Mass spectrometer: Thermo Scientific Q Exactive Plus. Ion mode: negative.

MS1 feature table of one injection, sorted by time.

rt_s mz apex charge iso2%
130 173.0822 3.0e5 1 -
132 179.0387 4.3e5 1 5
133 117.0559 3.8e5 1 -
133 131.0352 8.9e5 1 1
133 188.0932 6.9e5 1 -
135 214.8804 2.0e5 - -
136 241.8994 2.0e5 - -
138 215.1404 2.7e5 1 -
142 213.1248 2.8e5 - -
144 177.0229 1.0e5 - -
145 112.9857 5.1e5 - -
145 228.0380 9.7e4 - -
145 230.9972 2.1e5 1 -
146 309.1096 9.5e4 1 -
148 88.9881 6.9e5 - -
149 222.0411 1.0e5 - -
149 144.0668 3.2e5 1 -
149 277.0867 2.9e5 1 5
152 88.9881 8.0e5 - -
156 112.9857 5.3e5 - -
156 355.0762 1.0e5 1 -
157 406.1623 2.6e5 1 3
157 277.0600 2.4e5 1 32
157 173.0821 1.6e5 1 -
159 112.9857 5.5e5 - -
160 312.0953 4.3e5 1 -
160 429.0757 2.6e5 1 16
161 310.0024 3.2e5 - -
161 147.0453 3.0e5 1 -
161 375.0908 2.5e5 1 -
161 96.9697 2.1e5 - -
161 218.0131 1.0e5 - -
161 308.9946 9.9e4 - -
161 437.0835 9.7e4 1 -
162 232.0594 3.6e5 1 -
162 318.0101 1.9e5 - -
162 281.0993 1.3e5 1 -
163 146.9661 4.4e5 - -
163 265.0833 1.3e5 1 -
165 129.0195 2.0e5 1 -
166 101.0244 2.6e5 - -
166 217.1196 1.5e5 1 -
166 145.0508 1.6e5 1 -
171 161.0458 7.4e5 - -
173 253.1310 2.2e5 - -
173 161.0457 8.2e5 1 1
175 158.0824 6.9e5 - -
175 175.0614 1.3e5 1 5
176 244.1305 1.6e5 1 -
177 258.1462 9.7e4 1 -
177 159.0664 1.3e5 1 -
179 201.1247 2.1e5 1 -
180 303.1023 1.0e5 1 5
181 368.0989 9.1e5 1 3
184 230.9600 1.0e5 - -
185 87.0452 5.4e5 1 -
185 113.0245 9.8e4 1 -
190 88.0041 1.1e5 - -
190 88.9881 7.4e5 - -
191 112.9856 5.0e5 - -
191 225.0883 3.6e5 1 -
191 231.1352 1.4e5 1 -
192 198.9366 5.4e5 1 -
192 217.1196 1.7e5 1 -
196 203.0829 1.8e5 - -
198 88.9881 7.9e5 - -
199 88.9882 6.9e5 - -
199 179.0352 1.0e5 1 -
200 245.1145 6.0e5 1 -
201 396.1270 1.2e5 1 8
202 259.1301 9.7e5 1 1
203 332.0966 9.9e4 1 -
203 437.2143 1.8e5 1 4
204 281.0993 8.5e5 1 2
204 286.0911 1.1e5 1 -
206 88.9881 7.2e5 - -
210 207.0876 8.9e5 1 -
211 214.8803 2.8e5 - -
213 241.8992 2.7e5 - -
213 187.8612 1.1e5 - -
214 179.0386 1.7e5 1 -
215 207.9314 2.7e5 - -
215 221.0669 1.3e5 1 -
217 88.9881 5.6e5 - -
218 201.1247 2.9e5 1 -
218 261.0077 2.0e5 1 4
218 430.1556 1.0e5 1 -
219 235.9264 2.9e5 - -
219 96.9696 1.9e5 - -
221 187.1090 1.1e6 1 1
221 346.1623 1.3e5 1 -
222 88.9881 5.3e5 - -
226 245.0968 1.3e5 1 6
228 570.1358 1.1e5 1 -
229 219.0512 1.9e5 1 -
229 330.1673 1.0e5 1 -
229 245.1144 5.9e5 1 1
229 227.1040 1.4e5 1 -
231 202.1087 1.1e5 1 -
232 273.1094 1.8e5 1 -
